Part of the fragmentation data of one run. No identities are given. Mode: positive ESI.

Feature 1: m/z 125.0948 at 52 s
data = {125.0954: 100, 108.0839: 23, 107.0854: 21, 107.0613: 18, 106.9441: 24, 97.0984: 32, 97.0675: 21, 95.0138: 21, 83.0445: 20, 81.0692: 19}

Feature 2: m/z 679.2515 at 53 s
data = {520.1195: 4, 517.1572: 3, 420.7337: 3, 391.0511: 3, 383.0887: 4, 371.0077: 4, 367.1429: 4, 366.1415: 17, 365.1851: 3, 365.1360: 100, 363.1319: 3, 344.1549: 3, 338.1146: 14, 337.1584: 3, 337.1042: 31, 315.1399: 5, 309.2125: 3, 283.0671: 3, 273.0570: 3, 149.0638: 4, 136.9662: 3, 135.1137: 3}

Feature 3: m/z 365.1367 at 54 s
data = {365.1382: 100, 309.1220: 7, 287.1252: 8, 274.1423: 8, 274.0469: 8, 263.0726: 8, 242.0936: 7, 233.0792: 26, 221.0779: 13, 217.0531: 10, 214.1169: 8, 214.0849: 9, 207.0639: 11, 205.0762: 12, 199.0650: 9, 188.1299: 9, 185.0819: 8, 183.1031: 7, 181.0833: 9, 167.0696: 9, 123.0457: 7, 89.0553: 8}

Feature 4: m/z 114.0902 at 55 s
data = {114.0900: 100, 102.0353: 6, 97.0643: 6, 96.0788: 4, 95.0528: 6, 91.9200: 3, 85.0586: 6, 82.0189: 7, 79.0523: 5}

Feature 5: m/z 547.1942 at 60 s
data = {387.1227: 6, 373.1592: 5, 371.1230: 5, 371.0694: 5, 369.1136: 5, 345.1407: 6, 340.3345: 5, 338.1086: 24, 337.1044: 100, 324.1254: 5, 286.0854: 6, 261.0967: 5, 243.9406: 5, 235.0901: 6, 233.0805: 12, 223.1102: 5, 213.0217: 5, 193.0145: 5, 183.1009: 5, 169.1145: 5, 163.0790: 5, 149.1003: 5}

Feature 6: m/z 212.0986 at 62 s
data = {195.1212: 3, 195.0642: 5, 177.0564: 3, 170.0800: 3, 167.0714: 3, 154.0728: 4, 151.0581: 3, 150.0634: 10, 149.0598: 100, 142.0020: 3, 137.0966: 4, 131.0800: 3, 127.0423: 3, 125.0555: 5, 121.0618: 3, 117.0694: 3, 111.0764: 3, 110.9758: 4, 108.0676: 4, 106.0376: 6, 105.0329: 42, 95.0469: 3}

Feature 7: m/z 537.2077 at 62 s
data = {403.2124: 7, 365.0970: 8, 339.1106: 7, 338.1091: 27, 337.1494: 15, 337.1047: 100, 335.1142: 7, 319.1059: 6, 317.2621: 7, 261.0292: 6, 225.1093: 22, 223.0926: 14, 217.0735: 7, 217.0413: 6, 207.0583: 8, 183.0967: 6, 182.0479: 6, 181.0783: 8, 177.1119: 14, 175.0413: 6, 157.9189: 6, 149.0611: 6}

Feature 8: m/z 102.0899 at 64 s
data = {102.0891: 100, 100.0291: 27, 97.0280: 14, 88.0226: 32}

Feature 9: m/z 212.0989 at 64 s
data = {212.1007: 7, 202.0799: 4, 198.0424: 5, 195.1195: 7, 192.0681: 4, 186.1175: 5, 180.1244: 5, 173.0402: 5, 153.0459: 4, 151.0635: 9, 151.0385: 4, 150.0616: 8, 149.0584: 100, 133.0215: 5, 125.0595: 11, 123.0426: 5, 111.0783: 5, 110.9736: 5, 107.0451: 5, 106.0376: 8, 105.0531: 5, 105.0326: 43}

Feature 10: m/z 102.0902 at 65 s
data = {102.0896: 100, 97.0256: 23, 91.0263: 19, 88.0208: 42, 85.9610: 8, 80.0220: 15, 78.8915: 18}

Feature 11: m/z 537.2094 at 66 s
data = {521.3214: 7, 419.0514: 9, 390.1906: 8, 365.1405: 12, 364.0832: 9, 338.1085: 32, 337.1054: 100, 336.7643: 7, 335.4050: 7, 323.1916: 7, 312.1556: 7, 309.0937: 8, 245.0227: 8, 243.0934: 7, 237.0750: 8, 225.1069: 34, 225.0350: 10, 224.9843: 10, 221.0894: 8, 220.1365: 8, 217.0733: 8, 209.0882: 7}

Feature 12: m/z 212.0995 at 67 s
data = {195.0909: 4, 181.0847: 4, 153.1024: 4, 153.0538: 5, 151.0365: 7, 150.9675: 4, 150.0625: 23, 149.0811: 5, 149.0589: 100, 145.0141: 4, 133.0981: 4, 128.0456: 5, 119.0911: 4, 119.0477: 5, 114.0881: 5, 110.0385: 4, 107.0482: 6, 106.0370: 8, 105.0315: 50, 99.0375: 4, 97.1044: 4, 97.0652: 4}

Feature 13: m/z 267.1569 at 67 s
data = {267.1564: 100, 258.0730: 54, 249.1567: 76, 241.0582: 38, 240.9811: 54, 227.1332: 44, 217.0703: 48, 208.0690: 38, 201.0723: 49, 193.0169: 41, 191.0308: 43, 188.0887: 39, 185.1316: 44, 171.1158: 46, 157.0830: 43, 149.0942: 46, 143.1019: 43, 133.0856: 37, 132.1023: 52, 112.0420: 43, 105.0339: 39, 98.0646: 41}

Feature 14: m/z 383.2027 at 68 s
data = {337.1546: 21, 313.0940: 21, 299.1552: 25, 284.1187: 25, 282.0478: 22, 253.0995: 22, 239.0286: 19, 229.0816: 22, 227.0049: 26, 225.1090: 47, 225.0737: 19, 223.0940: 100, 220.1109: 24, 217.0674: 23, 211.0943: 21, 203.1437: 20, 199.0647: 21, 195.0965: 24, 187.0923: 20, 183.0967: 56, 169.0470: 20, 157.0506: 20}

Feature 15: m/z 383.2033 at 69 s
data = {347.2335: 22, 341.0898: 25, 285.0671: 20, 283.0235: 21, 282.0879: 23, 267.0562: 24, 258.9903: 24, 252.0571: 24, 239.0498: 23, 225.1632: 21, 225.1080: 97, 225.0732: 46, 224.0986: 38, 223.0926: 100, 210.0753: 24, 205.0863: 21, 199.0872: 33, 195.0688: 20, 185.0776: 20, 183.0984: 62, 181.0794: 22, 157.0842: 24}

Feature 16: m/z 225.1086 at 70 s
data = {225.1089: 100, 208.1293: 17, 208.1035: 25, 198.1432: 13, 196.1671: 12, 194.0374: 15, 191.1491: 12, 183.0970: 24, 167.1040: 21, 157.1080: 13, 153.0951: 17, 151.1078: 13, 149.0976: 13, 147.0513: 20, 143.1079: 14, 137.0919: 11, 135.0375: 11, 127.1139: 13, 127.0444: 15, 125.0565: 14, 95.0856: 13, 90.0525: 12}

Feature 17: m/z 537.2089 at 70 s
data = {389.1470: 9, 375.1451: 8, 365.1360: 9, 339.1214: 9, 338.1071: 22, 337.1731: 8, 337.1056: 100, 319.1483: 8, 315.1305: 8, 309.0553: 8, 297.1371: 13, 296.0930: 7, 283.0336: 8, 267.1185: 7, 226.1517: 9, 225.1118: 15, 223.0960: 9, 207.0238: 9, 166.0777: 8, 149.0555: 15, 105.0368: 9, 90.0522: 8}

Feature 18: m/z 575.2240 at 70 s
data = {463.2693: 16, 418.0877: 15, 366.1383: 22, 365.1356: 100, 338.1064: 50, 337.1041: 77, 329.0176: 17, 328.1312: 19, 300.1429: 16, 292.0909: 14, 264.1277: 14, 261.1122: 39, 257.1383: 14, 243.0593: 13, 233.0742: 33, 226.1084: 16, 212.1057: 14, 209.1113: 15, 208.0261: 14, 163.0052: 13, 149.0588: 17, 79.0275: 15}

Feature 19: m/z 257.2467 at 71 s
data = {255.2325: 19, 247.0892: 18, 241.1370: 19, 240.0933: 17, 239.1466: 33, 229.0577: 19, 213.0679: 22, 211.0965: 19, 203.1778: 18, 194.1177: 17, 193.1524: 19, 187.0571: 20, 186.0389: 20, 174.0747: 28, 163.0752: 100, 149.1025: 24, 144.1346: 20, 121.1019: 21, 114.0945: 18, 107.0408: 17, 105.0350: 30, 101.0557: 18}

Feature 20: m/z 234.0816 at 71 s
data = {234.0812: 75, 223.1426: 70, 217.1085: 67, 217.0792: 59, 216.1460: 70, 214.0556: 76, 207.0668: 76, 201.1316: 63, 199.0942: 100, 199.0676: 71, 197.1176: 67, 181.0978: 70, 174.0695: 64, 173.8938: 66, 159.1101: 65, 157.0881: 79, 153.0902: 62, 141.0536: 60, 125.0559: 56, 114.0415: 60, 108.0634: 70, 98.9743: 71}

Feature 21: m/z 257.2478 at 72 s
data = {257.2500: 65, 248.0924: 30, 243.0716: 40, 240.1529: 30, 239.1544: 47, 239.1271: 45, 239.0882: 52, 231.0659: 32, 222.1488: 35, 221.0805: 35, 195.0993: 31, 180.0840: 30, 179.0897: 33, 163.0739: 100, 160.9937: 34, 137.0616: 38, 133.0604: 33, 122.0904: 32, 121.0974: 29, 117.1059: 30, 111.0406: 31, 105.0316: 42}

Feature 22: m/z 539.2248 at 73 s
data = {463.2692: 4, 382.1205: 4, 366.0887: 5, 365.1288: 4, 359.0862: 4, 353.0398: 4, 340.1140: 5, 338.1078: 15, 337.1037: 100, 330.9675: 4, 309.1286: 4, 274.0729: 4, 251.1270: 4, 226.1576: 6, 226.1139: 6, 225.1500: 5, 225.1086: 23, 223.0939: 7, 207.1353: 4, 196.0028: 4, 193.1606: 5, 159.8305: 5}

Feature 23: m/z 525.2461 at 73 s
data = {474.1137: 12, 366.1423: 16, 366.1115: 12, 365.1359: 100, 353.1070: 12, 339.1079: 16, 338.1038: 21, 337.1397: 13, 337.1058: 59, 334.0848: 12, 317.1060: 12, 315.0351: 12, 268.1585: 12, 267.1213: 11, 267.0854: 11, 247.0485: 11, 245.0063: 12, 232.2032: 13, 225.1126: 13, 211.0907: 14, 167.0371: 12, 145.0884: 14}

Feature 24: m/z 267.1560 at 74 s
data = {267.1552: 100, 244.0242: 34, 223.0833: 39, 221.1073: 49, 220.0976: 47, 208.1294: 30, 191.0997: 34, 186.8533: 40, 184.9966: 32, 175.0702: 38, 167.0578: 51, 154.0460: 39, 149.0565: 29, 148.1139: 34, 141.0867: 35, 134.0760: 42, 132.0996: 31, 109.0706: 34, 105.0308: 34, 91.0510: 38, 87.0407: 34, 86.0901: 30}

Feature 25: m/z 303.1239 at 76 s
data = {287.1554: 28, 283.9944: 30, 273.1079: 32, 263.0804: 52, 245.1061: 25, 235.0808: 25, 227.7540: 30, 224.0969: 26, 222.1431: 31, 214.0994: 27, 205.0893: 25, 182.1438: 28, 182.1189: 32, 181.0620: 25, 171.0980: 27, 151.0361: 28, 149.0540: 25, 143.1062: 27, 138.0619: 28, 137.0591: 100, 131.0686: 29, 113.0608: 33}

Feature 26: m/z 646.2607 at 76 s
data = {445.2686: 21, 391.0789: 16, 365.1354: 17, 357.1530: 17, 337.1035: 100, 333.1446: 16, 332.1526: 28, 331.1522: 21, 316.1280: 17, 315.1255: 87, 295.1123: 23, 293.1724: 16, 285.0473: 17, 271.0866: 18, 243.1215: 17, 225.9337: 19, 221.0630: 19, 215.0195: 18, 205.1121: 17, 175.0545: 19, 150.0605: 20, 149.0596: 100}

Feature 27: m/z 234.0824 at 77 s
data = {234.0794: 100, 222.0869: 56, 219.1256: 39, 217.0999: 42, 216.1345: 51, 210.0756: 40, 207.0310: 37, 199.0946: 42, 187.1171: 45, 186.0662: 46, 183.1251: 48, 181.1214: 43, 173.0117: 49, 151.0728: 39, 144.9928: 39, 144.0680: 45, 143.0866: 49, 141.0561: 44, 140.0780: 39, 123.0479: 37, 115.0753: 43, 106.0724: 35}

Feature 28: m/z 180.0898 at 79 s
data = {180.0930: 100, 171.0849: 97, 170.0671: 51, 163.0720: 77, 163.0357: 42, 162.0271: 42, 159.9740: 42, 159.0852: 50, 144.1100: 72, 144.0918: 55, 139.0423: 43, 137.0827: 39, 135.0491: 49, 134.0538: 54, 129.0352: 46, 127.0557: 50, 121.1020: 52, 117.0673: 43, 116.0800: 46, 110.0688: 47, 109.0991: 51, 83.0863: 66}

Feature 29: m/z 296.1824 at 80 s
data = {279.1078: 13, 277.1287: 17, 276.0939: 13, 260.1241: 14, 245.1059: 12, 239.0687: 14, 213.0737: 15, 193.1247: 17, 184.1009: 26, 183.0981: 100, 171.0846: 15, 169.0833: 13, 166.0853: 13, 165.0878: 15, 164.0499: 14, 143.1030: 11, 137.0546: 12, 136.0720: 15, 135.0813: 12, 133.0834: 15, 133.0467: 11, 114.0920: 12}

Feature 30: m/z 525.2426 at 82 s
data = {509.1661: 11, 505.0568: 12, 433.2037: 13, 411.1541: 13, 395.1539: 20, 383.0992: 12, 371.0804: 14, 369.1165: 11, 366.1408: 48, 365.1347: 100, 364.2047: 13, 347.1398: 18, 338.1069: 16, 337.1064: 35, 325.1888: 17, 190.1418: 14, 185.0830: 15, 181.0835: 17, 173.8440: 12, 163.0610: 12, 152.1079: 14, 143.1055: 18}

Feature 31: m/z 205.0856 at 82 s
data = {205.0886: 32, 196.0696: 34, 189.1291: 34, 187.1332: 30, 187.0940: 60, 187.0027: 30, 177.1250: 32, 169.0842: 100, 160.0392: 73, 152.1128: 27, 151.0726: 58, 151.0336: 34, 146.0545: 34, 144.0893: 34, 130.1235: 38, 125.0604: 30, 123.0791: 55, 116.0050: 36, 109.0679: 31, 105.0674: 28, 105.0348: 30, 95.0837: 33}

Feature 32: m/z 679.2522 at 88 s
data = {676.1685: 5, 505.9914: 5, 397.0018: 4, 367.1461: 10, 366.1385: 34, 365.1367: 100, 365.0895: 7, 364.9338: 5, 358.0252: 4, 339.1400: 5, 339.1125: 4, 338.1106: 15, 337.1049: 51, 337.0311: 4, 336.2068: 4, 326.3659: 4, 319.1522: 4, 317.2233: 6, 249.2847: 5, 214.8855: 5, 164.0807: 5, 157.1929: 4}

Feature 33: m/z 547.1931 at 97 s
data = {508.2109: 5, 409.0929: 6, 390.9763: 5, 375.1311: 5, 371.0114: 5, 369.1300: 5, 363.0522: 5, 341.1596: 6, 339.1070: 4, 338.1053: 35, 337.1062: 100, 334.0666: 5, 315.1301: 4, 287.0945: 5, 283.0870: 4, 280.0417: 5, 271.1027: 5, 234.0895: 6, 233.0765: 23, 213.0562: 5, 151.0726: 5, 149.0588: 4}

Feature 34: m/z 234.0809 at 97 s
data = {234.0826: 100, 221.0746: 23, 218.9576: 20, 218.1084: 19, 218.0878: 27, 209.0250: 29, 206.1238: 28, 199.0939: 63, 196.0000: 24, 185.1181: 22, 179.0030: 19, 163.0736: 19, 159.0975: 23, 157.0831: 22, 153.0926: 20, 148.9908: 23, 139.0609: 20, 127.0735: 22, 125.0937: 31, 123.0478: 25, 108.1439: 24, 105.0307: 24}

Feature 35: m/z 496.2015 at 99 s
data = {414.1218: 6, 408.0722: 6, 373.0857: 5, 347.1288: 9, 339.1040: 7, 338.1083: 22, 337.1037: 100, 326.0782: 5, 303.1256: 5, 300.0911: 6, 297.1308: 6, 282.1079: 7, 270.0596: 5, 262.1091: 5, 225.1094: 5, 223.0979: 6, 210.0061: 6, 197.0853: 6, 193.0804: 5, 185.0814: 24, 149.0558: 5, 115.0349: 5}

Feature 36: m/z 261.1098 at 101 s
data = {261.1107: 100, 251.1112: 9, 243.1367: 9, 228.0689: 8, 227.1274: 11, 227.0913: 11, 226.1158: 12, 225.1491: 22, 224.0996: 9, 209.1083: 15, 202.1307: 10, 191.0529: 11, 183.1430: 11, 171.0820: 12, 155.0641: 10, 149.0952: 10, 137.0942: 9, 129.0508: 9, 127.0735: 9, 114.0924: 10, 101.9489: 8, 99.0435: 9}

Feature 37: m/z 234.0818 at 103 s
data = {234.0794: 100, 226.1188: 39, 226.0620: 44, 221.0924: 44, 218.0820: 42, 217.1026: 35, 211.0528: 41, 199.0999: 70, 198.1207: 40, 192.0709: 46, 188.1079: 45, 184.0460: 44, 181.0904: 40, 177.0509: 39, 173.0533: 54, 169.0393: 37, 165.0929: 41, 153.0901: 41, 122.1036: 40, 111.0763: 34, 101.0557: 41, 100.0729: 54}

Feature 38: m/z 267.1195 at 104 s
data = {267.1180: 100, 250.1452: 28, 249.1150: 29, 233.1099: 24, 210.1157: 25, 209.1257: 24, 209.0790: 22, 207.1698: 22, 203.1325: 28, 191.0750: 25, 187.9608: 23, 187.0679: 21, 177.0563: 24, 157.0507: 26, 156.9735: 24, 141.0866: 22, 141.0276: 31, 139.0727: 21, 126.0962: 22, 125.0915: 23, 123.0390: 21, 121.1041: 20}

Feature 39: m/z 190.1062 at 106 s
data = {190.1073: 69, 175.0918: 26, 173.0810: 100, 172.0713: 20, 171.1135: 21, 165.8266: 22, 157.1078: 21, 155.1481: 23, 155.0991: 33, 155.0671: 30, 151.0456: 24, 142.9342: 20, 137.0987: 30, 137.0576: 46, 127.0728: 37, 126.0992: 24, 126.0246: 21, 125.0945: 28, 105.0286: 25, 101.0216: 24, 100.9557: 25, 97.9957: 18}

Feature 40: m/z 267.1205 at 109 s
data = {267.1182: 100, 257.1446: 30, 251.0608: 24, 249.1510: 63, 237.0444: 22, 236.0508: 27, 231.1291: 23, 215.1070: 23, 210.1127: 28, 208.0781: 26, 201.0948: 30, 198.0592: 25, 194.0955: 25, 191.1106: 25, 167.1399: 26, 164.1033: 24, 164.0244: 30, 163.1066: 28, 161.0694: 24, 139.0117: 24, 132.1014: 25, 123.0808: 23}

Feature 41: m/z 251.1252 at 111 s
data = {251.1268: 100, 247.0486: 16, 235.0928: 20, 234.9527: 18, 229.0847: 19, 221.0954: 40, 207.1354: 22, 206.0753: 17, 199.1321: 20, 195.1049: 23, 185.1155: 20, 175.0743: 16, 173.0612: 16, 171.1003: 16, 169.1195: 18, 163.1118: 17, 160.9887: 19, 150.0531: 17, 136.0720: 18, 125.0003: 18, 101.0587: 20, 81.0675: 17}

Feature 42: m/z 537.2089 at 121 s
data = {438.1789: 5, 386.1884: 3, 339.1437: 5, 338.1742: 3, 338.1082: 20, 337.1045: 100, 335.1852: 3, 312.7744: 3, 311.1451: 5, 286.1021: 4, 281.0775: 3, 275.8762: 3, 267.1187: 4, 262.1577: 6, 258.0776: 5, 225.1084: 14, 223.0918: 6, 185.1156: 4, 183.1075: 3, 177.0035: 4, 169.0860: 3, 140.0427: 6}

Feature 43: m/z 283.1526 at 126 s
data = {283.1518: 100, 279.0717: 11, 267.1216: 17, 265.1405: 11, 229.1242: 11, 223.0949: 15, 219.0925: 13, 210.0878: 12, 203.0676: 13, 199.0959: 11, 193.1277: 13, 191.0889: 11, 183.1135: 11, 183.0797: 13, 180.0687: 12, 177.0062: 11, 175.1177: 11, 160.9334: 11, 155.0643: 11, 129.0511: 12, 95.0470: 12, 81.0658: 13}

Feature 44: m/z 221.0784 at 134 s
data = {221.0793: 100, 219.1372: 11, 211.0533: 12, 209.0941: 22, 204.8445: 14, 203.1215: 13, 195.0328: 13, 187.1295: 13, 187.0971: 14, 185.1203: 22, 175.0584: 12, 167.1066: 12, 165.0904: 17, 163.1114: 12, 161.0897: 12, 143.0720: 11, 137.0590: 23, 125.0582: 11, 121.0647: 21, 116.9382: 12, 109.0638: 10, 85.0749: 12}

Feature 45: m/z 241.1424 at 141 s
data = {241.1410: 100, 234.1427: 14, 225.1449: 40, 223.1310: 26, 223.1000: 14, 207.1384: 25, 207.1039: 18, 205.1212: 16, 205.0850: 15, 183.0989: 19, 181.1198: 15, 181.0868: 14, 177.1260: 21, 141.0943: 14, 135.0799: 30, 127.0746: 19, 125.0602: 21, 123.0792: 22, 113.0603: 14, 111.0783: 17, 109.0628: 20, 95.0468: 14}

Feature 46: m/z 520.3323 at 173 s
data = {520.3352: 87, 503.3110: 54, 343.0917: 39, 337.1066: 47, 323.1438: 29, 307.1551: 35, 305.1331: 41, 295.1566: 40, 277.1377: 31, 277.0947: 49, 267.1552: 29, 260.1496: 36, 243.1591: 66, 243.1218: 68, 219.1024: 62, 209.1609: 32, 207.0983: 34, 191.1053: 38, 181.0488: 69, 177.1181: 31, 171.1249: 30, 133.0827: 100}

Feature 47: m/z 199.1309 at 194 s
data = {199.1304: 100, 197.1177: 5, 188.0862: 9, 187.0952: 5, 183.0981: 5, 181.1231: 7, 181.0844: 11, 181.0408: 5, 180.1059: 6, 173.0848: 5, 167.1323: 5, 165.0904: 5, 163.1138: 8, 159.0400: 6, 156.1329: 10, 155.0707: 11, 140.0467: 7, 139.0736: 9, 123.1206: 5, 123.0920: 4, 109.0629: 5, 95.0857: 6}

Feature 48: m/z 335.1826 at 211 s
data = {335.1836: 100, 333.1646: 14, 319.1871: 17, 300.1569: 11, 207.7997: 12, 189.1044: 18, 187.1114: 16, 181.1183: 13, 181.0502: 20, 164.0423: 11, 153.0931: 11, 152.8271: 11, 151.1131: 12, 151.0694: 20, 150.0632: 39, 149.0552: 21, 147.1115: 12, 123.0787: 13, 121.9697: 13, 105.0307: 14, 97.0641: 12, 85.0639: 12}

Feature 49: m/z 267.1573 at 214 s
data = {267.1563: 100, 251.1724: 7, 250.1073: 6, 248.1056: 7, 228.9553: 7, 222.1488: 10, 218.1230: 6, 209.1572: 7, 207.1038: 10, 201.1258: 8, 171.1314: 8, 167.0859: 8, 153.0212: 7, 141.0488: 7, 127.0825: 8, 124.1129: 7, 121.1051: 8, 101.0576: 7, 99.8622: 7, 99.0465: 6, 97.1005: 7, 89.0589: 7}

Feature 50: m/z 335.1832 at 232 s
data = {335.1841: 100, 333.1704: 13, 319.1876: 4, 318.1715: 5, 301.1833: 4, 299.1836: 5, 298.2111: 5, 286.0889: 5, 283.1412: 4, 276.2134: 4, 231.1357: 4, 227.1097: 3, 190.1394: 4, 183.1091: 5, 159.1205: 4, 153.0560: 4, 150.0635: 3, 149.0592: 15, 141.0940: 4, 106.0745: 4, 105.0299: 4, 95.0826: 3}

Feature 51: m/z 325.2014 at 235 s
data = {325.1967: 100, 323.1852: 54, 307.1901: 56, 291.1980: 59, 291.1565: 49, 289.1817: 57, 271.1685: 42, 210.1533: 51, 209.1574: 47, 191.1080: 54, 175.1097: 52, 167.1041: 49, 163.0780: 60, 161.0966: 79, 153.0869: 56, 151.0776: 51, 127.0754: 38, 125.0924: 51, 121.0632: 44, 109.0618: 41, 107.0825: 47, 97.0986: 38}

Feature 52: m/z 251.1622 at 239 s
data = {251.1608: 100, 242.1180: 7, 242.0129: 6, 233.1450: 9, 229.0967: 7, 209.0451: 7, 206.1523: 7, 197.1315: 6, 193.1234: 9, 183.1033: 8, 173.1308: 7, 171.1184: 10, 154.0804: 7, 151.0726: 6, 141.1125: 7, 141.0866: 7, 125.0965: 8, 125.0759: 7, 117.0671: 7, 112.1073: 7, 104.1038: 8, 101.0576: 6}

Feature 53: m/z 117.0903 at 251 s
data = {117.0887: 68, 77.0589: 100}

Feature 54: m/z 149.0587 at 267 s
data = {149.0592: 100, 134.0643: 2, 128.9920: 4, 120.0126: 4, 106.0356: 6, 105.0530: 4, 105.0320: 40, 98.0311: 4, 80.0326: 4}

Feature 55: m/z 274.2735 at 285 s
data = {274.2733: 100, 258.1559: 8, 257.0807: 8, 256.2639: 12, 256.1573: 7, 243.1304: 7, 239.1761: 9, 238.1874: 9, 237.1484: 8, 231.7399: 7, 217.0849: 7, 214.1660: 9, 205.0407: 8, 181.1021: 7, 179.1013: 9, 147.1186: 18, 141.0879: 15, 135.1160: 8, 127.1071: 7, 106.0845: 7, 101.0716: 9, 95.0846: 7}

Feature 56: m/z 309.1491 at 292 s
data = {309.1507: 100, 307.1870: 9, 293.2110: 9, 291.1957: 9, 278.1257: 9, 269.1292: 10, 267.1008: 11, 255.0981: 8, 249.1353: 9, 240.0872: 10, 236.0766: 13, 235.0736: 19, 229.0848: 9, 207.0810: 9, 175.0770: 8, 174.0669: 9, 162.0662: 23, 147.0417: 15, 137.0598: 12, 131.0890: 10, 107.0482: 12, 105.0652: 9}

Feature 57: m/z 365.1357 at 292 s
data = {365.1373: 100, 363.2169: 10, 352.2038: 9, 331.3004: 11, 307.2199: 9, 266.1248: 10, 235.2148: 10, 229.1089: 11, 221.2019: 9, 198.1572: 10, 195.0966: 13, 174.1319: 9, 161.1052: 9, 156.1130: 9, 153.0607: 9, 149.0715: 9, 146.0958: 9, 132.0786: 17, 120.0607: 12, 119.0898: 11, 118.0803: 9, 107.0862: 10}

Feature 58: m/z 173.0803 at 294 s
data = {173.0766: 71, 170.8482: 54, 155.1152: 100, 155.0196: 43, 145.1028: 37, 137.0617: 39, 127.0781: 13, 117.9205: 27, 109.0991: 27, 105.0410: 50, 95.0799: 46, 89.0214: 59}

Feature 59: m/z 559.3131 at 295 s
data = {559.3201: 100, 557.3162: 73, 543.2684: 38, 541.3884: 48, 541.3093: 68, 539.3380: 42, 527.3262: 42, 525.3035: 49, 506.3617: 41, 356.2143: 48, 319.1911: 43, 261.1140: 42, 245.1361: 45, 241.1417: 37, 233.0786: 41, 227.1275: 90, 193.1228: 39, 189.1095: 47, 153.0895: 47, 143.1050: 47, 125.0952: 45, 121.0985: 40}

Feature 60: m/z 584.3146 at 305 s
data = {584.3097: 100, 582.3303: 27, 581.3306: 39, 569.2999: 29, 565.3414: 18, 564.3384: 15, 551.2945: 17, 532.3409: 14, 423.1992: 21, 399.2025: 21, 396.2056: 17, 395.2051: 50, 381.1887: 15, 337.1056: 54, 227.1256: 27, 213.1158: 21, 197.0802: 15, 171.1018: 15, 161.0947: 15, 137.0587: 15, 125.0943: 18, 123.0819: 16}

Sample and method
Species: Homo sapiens
Instrument: maXis
Preparation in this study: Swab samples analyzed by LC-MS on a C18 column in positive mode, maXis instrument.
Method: C18 column, positive mode, maXis
Material: skin swab, hand
Dataset: Surferbiome London
Keywords: surferbiome, american gut
MassIVE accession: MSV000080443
